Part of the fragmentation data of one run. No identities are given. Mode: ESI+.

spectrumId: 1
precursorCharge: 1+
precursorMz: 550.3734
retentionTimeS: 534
ms2:
- [73.028, 1]
- [91.054, 1]
- [93.069, 1]
- [103.039, 1]
- [104.106, 1]
- [119.085, 1]
- [131.085, 1]
- [145.101, 1]
- [184.072, 2]
- [550.371, 100]

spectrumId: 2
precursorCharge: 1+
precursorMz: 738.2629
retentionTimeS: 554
ms2:
- [104.106, 4]
- [132.101, 10]
- [192.122, 5]
- [400.231, 7]
- [440.262, 5]
- [574.371, 100]
- [575.374, 73]
- [576.386, 30]
- [577.390, 23]
- [610.348, 4]

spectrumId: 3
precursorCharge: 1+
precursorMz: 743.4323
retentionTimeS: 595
ms2:
- [367.112, 7]
- [543.216, 24]
- [544.218, 27]
- [545.221, 7]
- [602.429, 20]
- [663.462, 25]
- [664.466, 100]
- [665.469, 26]
- [726.418, 14]
- [743.428, 28]

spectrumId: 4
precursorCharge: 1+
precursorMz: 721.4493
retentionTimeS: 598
ms2:
- [67.077, 11]
- [124.999, 12]
- [140.011, 11]
- [169.025, 10]
- [248.973, 10]
- [503.272, 9]
- [571.348, 12]
- [619.436, 100]
- [620.430, 21]
- [642.415, 19]

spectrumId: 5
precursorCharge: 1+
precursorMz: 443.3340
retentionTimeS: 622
ms2:
- [89.059, 76]
- [124.999, 100]

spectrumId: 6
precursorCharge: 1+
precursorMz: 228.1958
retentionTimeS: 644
ms2:
- [81.069, 12]
- [83.085, 15]
- [95.085, 35]
- [97.100, 13]
- [109.100, 29]
- [133.100, 13]
- [151.148, 11]
- [175.147, 56]
- [193.158, 30]
- [210.184, 100]

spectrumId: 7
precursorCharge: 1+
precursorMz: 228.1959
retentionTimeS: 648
ms2:
- [81.069, 11]
- [83.085, 16]
- [95.085, 35]
- [97.101, 14]
- [109.101, 32]
- [133.100, 11]
- [175.147, 53]
- [193.158, 30]
- [210.184, 100]
- [211.169, 11]

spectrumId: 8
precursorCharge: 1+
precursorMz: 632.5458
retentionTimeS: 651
ms2:
- [74.880, 63]
- [105.924, 68]
- [106.912, 68]
- [164.106, 69]
- [207.078, 55]
- [283.262, 100]
- [312.214, 65]
- [358.190, 74]
- [480.565, 79]
- [538.462, 63]

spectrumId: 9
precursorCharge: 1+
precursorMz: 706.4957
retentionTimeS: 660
ms2:
- [227.199, 2]
- [439.200, 6]
- [460.253, 2]
- [488.794, 3]
- [495.264, 100]
- [523.291, 4]
- [524.298, 6]
- [551.326, 84]
- [607.390, 23]

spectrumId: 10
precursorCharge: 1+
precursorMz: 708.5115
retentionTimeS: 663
ms2:
- [227.200, 31]
- [439.201, 11]
- [495.264, 100]
- [496.272, 2]
- [497.269, 3]
- [551.326, 79]
- [553.332, 2]
- [607.388, 22]

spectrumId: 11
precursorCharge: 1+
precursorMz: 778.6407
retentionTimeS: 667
ms2:
- [184.072, 4]
- [213.183, 8]
- [227.199, 100]
- [228.203, 2]
- [241.215, 15]
- [255.231, 29]
- [269.247, 10]
- [283.262, 31]
- [297.277, 83]
- [311.293, 15]

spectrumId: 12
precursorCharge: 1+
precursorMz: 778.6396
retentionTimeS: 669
ms2:
- [89.059, 5]
- [213.184, 5]
- [227.199, 100]
- [228.204, 6]
- [241.215, 32]
- [255.231, 59]
- [269.246, 22]
- [283.262, 78]
- [297.277, 43]
- [311.293, 18]

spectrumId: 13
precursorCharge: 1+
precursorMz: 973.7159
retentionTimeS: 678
ms2:
- [973.711, 100]
- [973.878, 5]
- [973.959, 5]

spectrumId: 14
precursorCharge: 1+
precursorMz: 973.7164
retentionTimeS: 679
ms2:
- [108.050, 1]
- [188.891, 1]
- [971.672, 1]
- [973.712, 100]

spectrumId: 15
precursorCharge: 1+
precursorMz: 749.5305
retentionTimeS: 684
ms2:
- [367.111, 48]
- [385.176, 13]
- [386.180, 13]
- [387.177, 6]
- [487.358, 72]
- [488.361, 7]
- [549.315, 6]
- [567.324, 100]
- [568.327, 8]
- [749.526, 39]

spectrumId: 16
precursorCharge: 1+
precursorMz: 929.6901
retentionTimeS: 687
ms2:
- [929.684, 100]
- [929.844, 3]
- [929.915, 4]

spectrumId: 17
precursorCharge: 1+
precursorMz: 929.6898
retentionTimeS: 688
ms2:
- [929.686, 100]
- [929.848, 3]
- [929.917, 3]

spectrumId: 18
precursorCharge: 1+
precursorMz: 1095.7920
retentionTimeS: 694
ms2:
- [181.878, 2]
- [283.262, 8]
- [307.263, 3]
- [309.206, 2]
- [381.001, 2]
- [500.005, 3]
- [656.612, 2]
- [727.378, 2]
- [1065.310, 2]
- [1095.785, 100]

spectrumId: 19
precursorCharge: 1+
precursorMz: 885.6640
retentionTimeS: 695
ms2:
- [347.094, 1]
- [365.103, 1]
- [631.326, 2]
- [632.331, 3]
- [633.340, 1]
- [657.344, 1]
- [658.349, 1]
- [659.342, 1]
- [885.661, 100]

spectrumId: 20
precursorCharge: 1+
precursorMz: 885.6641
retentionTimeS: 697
ms2:
- [885.661, 100]
- [885.805, 5]
- [885.876, 4]

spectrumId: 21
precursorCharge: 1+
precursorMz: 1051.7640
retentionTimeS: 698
ms2:
- [60.974, 1]
- [128.860, 1]
- [160.130, 1]
- [310.235, 1]
- [310.266, 1]
- [340.681, 1]
- [669.393, 1]
- [815.842, 1]
- [898.870, 1]
- [1051.758, 100]

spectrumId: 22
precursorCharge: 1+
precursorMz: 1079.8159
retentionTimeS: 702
ms2:
- [116.977, 1]
- [238.880, 1]
- [245.899, 1]
- [267.976, 1]
- [293.299, 1]
- [310.712, 1]
- [322.997, 1]
- [576.400, 1]
- [611.303, 1]
- [1079.811, 100]

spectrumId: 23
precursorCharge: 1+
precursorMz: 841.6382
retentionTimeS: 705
ms2:
- [841.634, 100]
- [841.769, 3]
- [841.834, 3]

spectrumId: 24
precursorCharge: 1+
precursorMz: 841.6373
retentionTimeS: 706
ms2:
- [841.633, 100]
- [841.833, 3]

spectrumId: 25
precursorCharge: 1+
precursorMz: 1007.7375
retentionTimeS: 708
ms2:
- [208.026, 1]
- [1007.732, 100]

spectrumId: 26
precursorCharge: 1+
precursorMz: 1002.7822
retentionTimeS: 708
ms2:
- [134.039, 4]
- [160.180, 4]
- [307.262, 57]
- [309.277, 100]
- [330.338, 4]
- [367.761, 4]
- [435.759, 6]
- [604.144, 4]
- [694.748, 4]
- [982.718, 4]

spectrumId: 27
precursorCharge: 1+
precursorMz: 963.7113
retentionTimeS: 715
ms2:
- [163.092, 1]
- [280.165, 1]
- [283.263, 1]
- [307.262, 1]
- [428.908, 1]
- [533.746, 1]
- [674.007, 1]
- [835.536, 1]
- [962.132, 2]
- [963.707, 100]

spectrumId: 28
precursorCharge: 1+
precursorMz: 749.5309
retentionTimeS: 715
ms2:
- [323.086, 4]
- [367.111, 59]
- [368.116, 3]
- [425.321, 6]
- [487.359, 88]
- [488.362, 10]
- [549.315, 5]
- [567.324, 100]
- [568.328, 10]
- [749.526, 30]

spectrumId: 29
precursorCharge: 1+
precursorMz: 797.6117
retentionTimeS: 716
ms2:
- [797.608, 100]

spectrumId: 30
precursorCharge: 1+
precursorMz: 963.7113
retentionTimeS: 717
ms2:
- [813.022, 1]
- [963.706, 100]

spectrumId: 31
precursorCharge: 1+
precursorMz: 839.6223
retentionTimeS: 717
ms2:
- [455.160, 2]
- [456.162, 1]
- [514.370, 1]
- [575.408, 3]
- [576.415, 6]
- [639.437, 3]
- [655.369, 1]
- [656.373, 2]
- [695.501, 1]
- [839.619, 100]

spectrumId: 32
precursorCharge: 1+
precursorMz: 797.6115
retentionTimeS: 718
ms2:
- [797.608, 100]

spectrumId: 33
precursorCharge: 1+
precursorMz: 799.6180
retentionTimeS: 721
ms2:
- [104.106, 2]
- [196.019, 1]
- [253.212, 1]
- [562.704, 1]
- [605.389, 1]
- [658.132, 1]
- [704.245, 1]
- [742.247, 1]
- [770.683, 1]
- [799.615, 100]

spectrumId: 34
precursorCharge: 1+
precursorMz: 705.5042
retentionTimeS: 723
ms2:
- [323.085, 26]
- [381.296, 2]
- [443.333, 44]
- [444.336, 6]
- [523.298, 100]
- [524.302, 13]
- [705.499, 20]

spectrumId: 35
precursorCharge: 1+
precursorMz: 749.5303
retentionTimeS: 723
ms2:
- [323.086, 4]
- [367.111, 59]
- [368.115, 4]
- [425.321, 4]
- [487.358, 87]
- [488.362, 13]
- [549.312, 6]
- [567.324, 100]
- [568.328, 12]
- [749.523, 45]

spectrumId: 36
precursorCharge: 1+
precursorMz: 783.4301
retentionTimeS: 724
ms2:
- [270.985, 13]
- [273.179, 9]
- [288.995, 2]
- [329.026, 5]
- [555.218, 100]
- [555.326, 3]
- [556.221, 25]
- [783.425, 41]

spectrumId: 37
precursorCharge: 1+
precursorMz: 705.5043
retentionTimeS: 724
ms2:
- [323.085, 25]
- [381.296, 2]
- [443.332, 38]
- [444.336, 5]
- [523.298, 100]
- [524.301, 12]
- [705.498, 25]

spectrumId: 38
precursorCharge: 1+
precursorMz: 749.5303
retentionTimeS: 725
ms2:
- [283.262, 11]
- [323.083, 3]
- [367.111, 57]
- [425.324, 5]
- [487.358, 84]
- [488.363, 10]
- [549.315, 5]
- [567.324, 100]
- [568.327, 11]
- [749.526, 44]

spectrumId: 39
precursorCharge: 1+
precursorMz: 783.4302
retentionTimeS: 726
ms2:
- [270.985, 11]
- [273.179, 9]
- [288.995, 2]
- [329.027, 5]
- [555.218, 100]
- [556.222, 27]
- [557.219, 2]
- [783.426, 47]

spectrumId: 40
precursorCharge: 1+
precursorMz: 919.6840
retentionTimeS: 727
ms2:
- [272.853, 1]
- [368.059, 1]
- [919.679, 100]

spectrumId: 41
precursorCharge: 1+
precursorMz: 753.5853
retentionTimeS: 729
ms2:
- [753.581, 100]
- [753.750, 3]

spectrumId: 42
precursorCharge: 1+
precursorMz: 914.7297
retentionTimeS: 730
ms2:
- [81.070, 4]
- [95.085, 5]
- [109.101, 4]
- [307.262, 62]
- [309.277, 100]
- [347.092, 4]
- [631.328, 15]
- [632.331, 17]
- [685.369, 5]
- [686.366, 5]

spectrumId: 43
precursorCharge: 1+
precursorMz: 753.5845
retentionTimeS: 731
ms2:
- [753.582, 100]
- [753.702, 3]
- [753.750, 3]

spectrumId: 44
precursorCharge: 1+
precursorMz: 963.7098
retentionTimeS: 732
ms2:
- [222.795, 1]
- [227.093, 1]
- [283.264, 1]
- [310.685, 1]
- [383.117, 1]
- [428.865, 1]
- [647.414, 1]
- [812.269, 1]
- [855.408, 1]
- [963.707, 100]

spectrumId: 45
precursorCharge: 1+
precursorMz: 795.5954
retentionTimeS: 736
ms2:
- [227.200, 3]
- [411.138, 5]
- [412.140, 3]
- [531.386, 4]
- [532.388, 11]
- [533.391, 3]
- [595.414, 3]
- [611.352, 3]
- [612.352, 7]
- [795.594, 100]

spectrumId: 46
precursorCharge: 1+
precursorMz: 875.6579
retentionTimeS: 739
ms2:
- [270.984, 4]
- [319.161, 4]
- [321.180, 2]
- [329.025, 4]
- [575.176, 2]
- [601.199, 5]
- [603.219, 16]
- [760.765, 2]
- [873.510, 2]
- [875.654, 100]

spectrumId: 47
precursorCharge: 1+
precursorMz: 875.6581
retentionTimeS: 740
ms2:
- [102.950, 1]
- [146.815, 1]
- [270.985, 1]
- [319.165, 1]
- [329.028, 2]
- [601.208, 2]
- [603.217, 6]
- [725.943, 1]
- [759.889, 1]
- [875.654, 100]

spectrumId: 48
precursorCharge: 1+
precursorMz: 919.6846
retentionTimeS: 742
ms2:
- [102.045, 1]
- [227.200, 2]
- [283.261, 2]
- [294.716, 1]
- [307.260, 1]
- [372.381, 1]
- [384.908, 1]
- [569.767, 1]
- [842.397, 1]
- [919.682, 100]

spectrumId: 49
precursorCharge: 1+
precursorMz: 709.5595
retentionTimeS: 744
ms2:
- [709.556, 100]

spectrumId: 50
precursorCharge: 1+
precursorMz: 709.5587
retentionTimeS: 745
ms2:
- [709.556, 100]
- [709.711, 3]

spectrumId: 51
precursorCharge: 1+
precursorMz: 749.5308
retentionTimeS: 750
ms2:
- [227.199, 3]
- [228.203, 3]
- [323.086, 2]
- [367.111, 61]
- [425.321, 5]
- [487.358, 97]
- [549.317, 6]
- [567.324, 100]
- [749.526, 50]

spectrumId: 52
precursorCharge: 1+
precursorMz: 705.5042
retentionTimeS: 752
ms2:
- [227.200, 3]
- [323.085, 29]
- [381.296, 2]
- [443.333, 45]
- [453.219, 2]
- [505.290, 3]
- [523.298, 100]
- [524.302, 2]
- [705.500, 21]

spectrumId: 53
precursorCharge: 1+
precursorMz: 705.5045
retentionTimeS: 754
ms2:
- [227.199, 2]
- [323.085, 27]
- [381.295, 2]
- [443.332, 48]
- [453.218, 3]
- [505.287, 3]
- [523.298, 100]
- [705.499, 29]

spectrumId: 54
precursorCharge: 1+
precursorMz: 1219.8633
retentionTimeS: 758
ms2:
- [68.087, 3]
- [138.094, 3]
- [196.873, 3]
- [254.856, 3]
- [342.263, 3]
- [525.806, 3]
- [548.863, 3]
- [742.961, 4]
- [991.473, 3]
- [1219.857, 100]

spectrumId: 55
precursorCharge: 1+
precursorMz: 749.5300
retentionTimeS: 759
ms2:
- [227.199, 4]
- [323.084, 4]
- [367.111, 61]
- [425.322, 7]
- [469.344, 2]
- [487.358, 100]
- [549.316, 6]
- [567.324, 89]
- [749.526, 36]

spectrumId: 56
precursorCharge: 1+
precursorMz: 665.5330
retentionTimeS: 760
ms2:
- [311.293, 4]
- [665.529, 100]

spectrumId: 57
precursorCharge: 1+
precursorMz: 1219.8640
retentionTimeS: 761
ms2:
- [203.130, 3]
- [232.770, 5]
- [248.793, 3]
- [296.215, 3]
- [669.022, 4]
- [799.376, 5]
- [932.347, 3]
- [1010.395, 4]
- [1090.103, 4]
- [1219.856, 100]

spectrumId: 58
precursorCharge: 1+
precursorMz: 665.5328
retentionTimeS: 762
ms2:
- [311.293, 1]
- [665.529, 100]

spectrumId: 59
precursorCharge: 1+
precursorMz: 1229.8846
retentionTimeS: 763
ms2:
- [75.875, 4]
- [103.917, 4]
- [125.879, 5]
- [184.028, 4]
- [198.846, 4]
- [940.260, 4]
- [953.436, 4]
- [953.603, 5]
- [993.004, 4]
- [1229.876, 100]

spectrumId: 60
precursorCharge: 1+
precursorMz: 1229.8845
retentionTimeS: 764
ms2:
- [197.014, 4]
- [241.083, 4]
- [286.134, 4]
- [294.864, 5]
- [316.858, 4]
- [409.499, 4]
- [629.909, 4]
- [890.047, 4]
- [973.518, 5]
- [1229.876, 100]

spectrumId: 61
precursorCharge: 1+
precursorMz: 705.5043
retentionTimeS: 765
ms2:
- [323.085, 24]
- [327.077, 3]
- [381.293, 2]
- [443.332, 43]
- [453.217, 5]
- [523.298, 100]
- [579.354, 3]
- [705.500, 30]

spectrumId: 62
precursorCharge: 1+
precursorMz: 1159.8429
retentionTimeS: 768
ms2:
- [114.041, 2]
- [172.791, 2]
- [291.928, 2]
- [317.067, 2]
- [373.060, 2]
- [494.221, 2]
- [496.533, 2]
- [651.840, 2]
- [870.396, 2]
- [1159.835, 100]

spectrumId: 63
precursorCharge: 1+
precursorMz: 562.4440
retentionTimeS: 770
ms2:
- [90.116, 15]
- [320.221, 33]
- [334.233, 78]
- [348.251, 51]
- [395.928, 15]
- [403.695, 17]
- [431.279, 67]
- [431.781, 24]
- [471.260, 100]
- [498.569, 15]

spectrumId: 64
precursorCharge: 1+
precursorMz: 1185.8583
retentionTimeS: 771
ms2:
- [105.000, 4]
- [110.152, 4]
- [154.925, 4]
- [392.698, 4]
- [401.317, 5]
- [542.151, 5]
- [543.466, 5]
- [582.006, 5]
- [638.517, 5]
- [1185.853, 100]

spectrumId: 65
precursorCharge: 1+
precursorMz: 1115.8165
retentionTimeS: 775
ms2:
- [72.039, 2]
- [76.086, 1]
- [109.028, 1]
- [152.916, 2]
- [194.912, 1]
- [250.799, 2]
- [273.118, 1]
- [339.325, 3]
- [522.667, 1]
- [1115.809, 100]

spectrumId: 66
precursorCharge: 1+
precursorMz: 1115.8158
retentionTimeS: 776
ms2:
- [53.969, 2]
- [112.985, 2]
- [149.995, 2]
- [160.113, 2]
- [503.964, 2]
- [528.467, 2]
- [668.393, 2]
- [691.007, 2]
- [870.147, 2]
- [1115.810, 100]

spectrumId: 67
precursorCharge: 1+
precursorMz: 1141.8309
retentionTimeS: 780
ms2:
- [60.055, 2]
- [65.904, 2]
- [193.910, 2]
- [467.714, 2]
- [528.907, 3]
- [700.955, 2]
- [832.986, 2]
- [906.948, 2]
- [1011.272, 2]
- [1141.825, 100]

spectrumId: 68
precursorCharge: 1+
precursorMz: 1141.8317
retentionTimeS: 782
ms2:
- [69.914, 1]
- [106.020, 1]
- [126.020, 1]
- [190.037, 1]
- [240.284, 1]
- [316.681, 1]
- [639.840, 1]
- [779.459, 1]
- [902.544, 1]
- [1141.825, 100]

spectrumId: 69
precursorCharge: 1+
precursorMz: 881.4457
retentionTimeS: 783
ms2:
- [270.985, 38]
- [321.178, 21]
- [323.193, 23]
- [329.025, 21]
- [603.217, 100]
- [604.222, 66]
- [605.233, 84]
- [606.237, 44]
- [620.429, 13]
- [881.443, 51]

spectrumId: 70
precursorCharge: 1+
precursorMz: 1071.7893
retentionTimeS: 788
ms2:
- [133.910, 1]
- [339.719, 1]
- [419.723, 1]
- [511.936, 1]
- [633.204, 1]
- [675.969, 1]
- [832.737, 1]
- [832.868, 1]
- [1032.719, 1]
- [1071.782, 100]

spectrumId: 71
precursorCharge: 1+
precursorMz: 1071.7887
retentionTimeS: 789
ms2:
- [148.049, 1]
- [199.117, 1]
- [616.833, 1]
- [664.657, 1]
- [665.661, 1]
- [787.333, 1]
- [787.622, 1]
- [896.988, 1]
- [926.058, 1]
- [1071.783, 100]

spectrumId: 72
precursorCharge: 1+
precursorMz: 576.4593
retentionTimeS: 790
ms2:
- [89.059, 3]
- [95.085, 3]
- [133.085, 2]
- [195.120, 3]
- [197.090, 2]
- [334.233, 100]
- [348.249, 8]
- [516.667, 2]

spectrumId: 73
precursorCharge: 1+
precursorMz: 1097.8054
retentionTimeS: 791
ms2:
- [104.068, 1]
- [145.188, 1]
- [382.698, 1]
- [678.128, 1]
- [687.959, 2]
- [727.704, 1]
- [824.164, 1]
- [828.569, 1]
- [881.162, 1]
- [1097.798, 100]

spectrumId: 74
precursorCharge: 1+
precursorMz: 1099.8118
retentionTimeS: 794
ms2:
- [263.120, 1]
- [1097.801, 29]
- [1099.805, 100]

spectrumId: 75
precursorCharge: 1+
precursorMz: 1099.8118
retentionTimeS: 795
ms2:
- [666.335, 1]
- [1079.107, 1]
- [1097.800, 54]
- [1099.805, 100]

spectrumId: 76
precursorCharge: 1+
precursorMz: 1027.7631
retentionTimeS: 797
ms2:
- [57.071, 1]
- [119.931, 1]
- [217.812, 1]
- [357.009, 1]
- [447.764, 1]
- [536.841, 1]
- [778.649, 1]
- [794.804, 1]
- [865.800, 1]
- [1027.757, 100]

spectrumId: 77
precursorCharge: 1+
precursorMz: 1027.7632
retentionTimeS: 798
ms2:
- [306.322, 1]
- [878.174, 1]
- [1017.019, 1]
- [1027.758, 100]

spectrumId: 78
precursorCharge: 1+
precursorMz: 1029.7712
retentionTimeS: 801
ms2:
- [63.052, 2]
- [95.907, 2]
- [124.095, 1]
- [200.912, 2]
- [239.196, 1]
- [457.070, 1]
- [847.880, 2]
- [858.781, 2]
- [882.659, 2]
- [1029.764, 100]

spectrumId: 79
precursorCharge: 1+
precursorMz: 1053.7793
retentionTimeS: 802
ms2:
- [91.873, 1]
- [104.861, 1]
- [148.069, 1]
- [299.821, 1]
- [334.026, 1]
- [339.941, 1]
- [422.273, 1]
- [665.044, 1]
- [815.176, 1]
- [1053.774, 100]

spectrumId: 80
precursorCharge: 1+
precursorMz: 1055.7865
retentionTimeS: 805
ms2:
- [1053.773, 54]
- [1055.780, 100]

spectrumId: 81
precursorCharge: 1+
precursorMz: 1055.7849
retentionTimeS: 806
ms2:
- [1053.773, 82]
- [1055.780, 100]

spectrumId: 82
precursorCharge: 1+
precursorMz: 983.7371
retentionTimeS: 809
ms2:
- [282.213, 1]
- [290.276, 1]
- [404.781, 1]
- [413.804, 1]
- [433.854, 1]
- [574.165, 1]
- [587.316, 1]
- [602.841, 1]
- [610.914, 1]
- [983.731, 100]

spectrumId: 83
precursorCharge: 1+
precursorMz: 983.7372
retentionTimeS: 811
ms2:
- [955.085, 1]
- [983.731, 100]

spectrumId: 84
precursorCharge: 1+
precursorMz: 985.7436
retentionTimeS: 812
ms2:
- [69.994, 1]
- [87.972, 1]
- [285.703, 1]
- [346.753, 1]
- [498.073, 1]
- [512.164, 2]
- [718.531, 1]
- [749.794, 2]
- [904.885, 1]
- [985.738, 100]

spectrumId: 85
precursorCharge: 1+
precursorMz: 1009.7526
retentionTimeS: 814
ms2:
- [125.877, 1]
- [263.129, 1]
- [273.257, 1]
- [332.279, 1]
- [342.697, 1]
- [557.114, 1]
- [557.355, 1]
- [611.708, 1]
- [676.404, 1]
- [1009.747, 100]

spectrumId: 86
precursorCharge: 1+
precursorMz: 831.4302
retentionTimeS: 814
ms2:
- [270.985, 22]
- [273.179, 9]
- [321.178, 14]
- [329.026, 13]
- [355.068, 4]
- [555.218, 100]
- [556.222, 27]
- [603.218, 59]
- [604.221, 15]
- [831.424, 60]

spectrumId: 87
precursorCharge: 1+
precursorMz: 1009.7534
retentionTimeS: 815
ms2:
- [71.106, 1]
- [98.946, 1]
- [145.028, 1]
- [309.061, 1]
- [437.310, 1]
- [472.994, 1]
- [486.106, 1]
- [487.315, 1]
- [699.024, 1]
- [1009.747, 100]

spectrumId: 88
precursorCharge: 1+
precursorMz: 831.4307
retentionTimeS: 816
ms2:
- [270.985, 23]
- [273.179, 10]
- [288.996, 4]
- [321.178, 15]
- [329.026, 12]
- [555.218, 100]
- [556.221, 26]
- [603.218, 58]
- [604.221, 18]
- [831.425, 57]

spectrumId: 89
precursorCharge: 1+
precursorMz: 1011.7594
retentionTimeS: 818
ms2:
- [1010.751, 100]
- [1010.936, 3]
- [1011.013, 3]
- [1011.754, 38]

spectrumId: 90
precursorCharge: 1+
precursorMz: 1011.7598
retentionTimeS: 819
ms2:
- [1009.748, 56]
- [1011.755, 100]

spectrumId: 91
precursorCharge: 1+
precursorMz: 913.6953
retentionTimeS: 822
ms2:
- [87.939, 1]
- [97.100, 1]
- [119.886, 1]
- [185.026, 1]
- [207.876, 1]
- [394.837, 1]
- [665.426, 1]
- [703.768, 1]
- [784.419, 1]
- [913.690, 100]

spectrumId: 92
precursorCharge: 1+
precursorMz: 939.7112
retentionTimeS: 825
ms2:
- [61.964, 1]
- [88.094, 1]
- [110.901, 1]
- [214.835, 1]
- [258.796, 1]
- [309.988, 1]
- [327.094, 1]
- [530.670, 1]
- [613.717, 1]
- [939.705, 100]

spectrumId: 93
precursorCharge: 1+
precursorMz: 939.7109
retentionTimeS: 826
ms2:
- [939.707, 100]
- [939.867, 4]
- [939.942, 4]

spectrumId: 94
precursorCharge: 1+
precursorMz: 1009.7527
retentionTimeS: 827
ms2:
- [94.983, 1]
- [110.115, 1]
- [112.031, 1]
- [138.063, 1]
- [208.930, 1]
- [232.194, 1]
- [293.010, 1]
- [475.813, 1]
- [792.044, 1]
- [1009.748, 100]

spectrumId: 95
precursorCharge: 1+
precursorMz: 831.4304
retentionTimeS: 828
ms2:
- [270.985, 22]
- [273.179, 8]
- [288.996, 3]
- [321.179, 12]
- [329.026, 12]
- [555.218, 100]
- [556.222, 21]
- [603.218, 63]
- [604.223, 16]
- [831.424, 64]

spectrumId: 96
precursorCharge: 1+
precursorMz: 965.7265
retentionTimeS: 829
ms2:
- [86.028, 1]
- [107.124, 1]
- [248.832, 1]
- [309.837, 1]
- [337.291, 1]
- [630.908, 1]
- [702.552, 1]
- [833.684, 1]
- [925.225, 1]
- [965.721, 100]

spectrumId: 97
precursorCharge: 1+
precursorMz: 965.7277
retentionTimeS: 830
ms2:
- [73.996, 1]
- [86.023, 1]
- [119.130, 1]
- [392.815, 1]
- [405.655, 1]
- [443.296, 1]
- [507.556, 1]
- [584.064, 1]
- [877.127, 1]
- [965.722, 100]

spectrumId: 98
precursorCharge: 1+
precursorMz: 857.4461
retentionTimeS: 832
ms2:
- [270.985, 14]
- [273.180, 5]
- [288.996, 3]
- [329.027, 8]
- [347.194, 11]
- [555.219, 100]
- [556.222, 15]
- [629.234, 21]
- [630.238, 5]
- [857.441, 40]

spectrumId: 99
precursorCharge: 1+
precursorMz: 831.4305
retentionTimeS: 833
ms2:
- [270.985, 24]
- [273.180, 8]
- [321.180, 12]
- [329.025, 11]
- [555.219, 100]
- [556.221, 9]
- [583.246, 4]
- [603.219, 70]
- [604.221, 6]
- [831.423, 79]

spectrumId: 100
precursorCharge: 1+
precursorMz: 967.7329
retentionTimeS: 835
ms2:
- [965.723, 23]
- [967.728, 100]

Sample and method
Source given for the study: environmental samples
Instrument: LTQ Orbitrap Elite
Study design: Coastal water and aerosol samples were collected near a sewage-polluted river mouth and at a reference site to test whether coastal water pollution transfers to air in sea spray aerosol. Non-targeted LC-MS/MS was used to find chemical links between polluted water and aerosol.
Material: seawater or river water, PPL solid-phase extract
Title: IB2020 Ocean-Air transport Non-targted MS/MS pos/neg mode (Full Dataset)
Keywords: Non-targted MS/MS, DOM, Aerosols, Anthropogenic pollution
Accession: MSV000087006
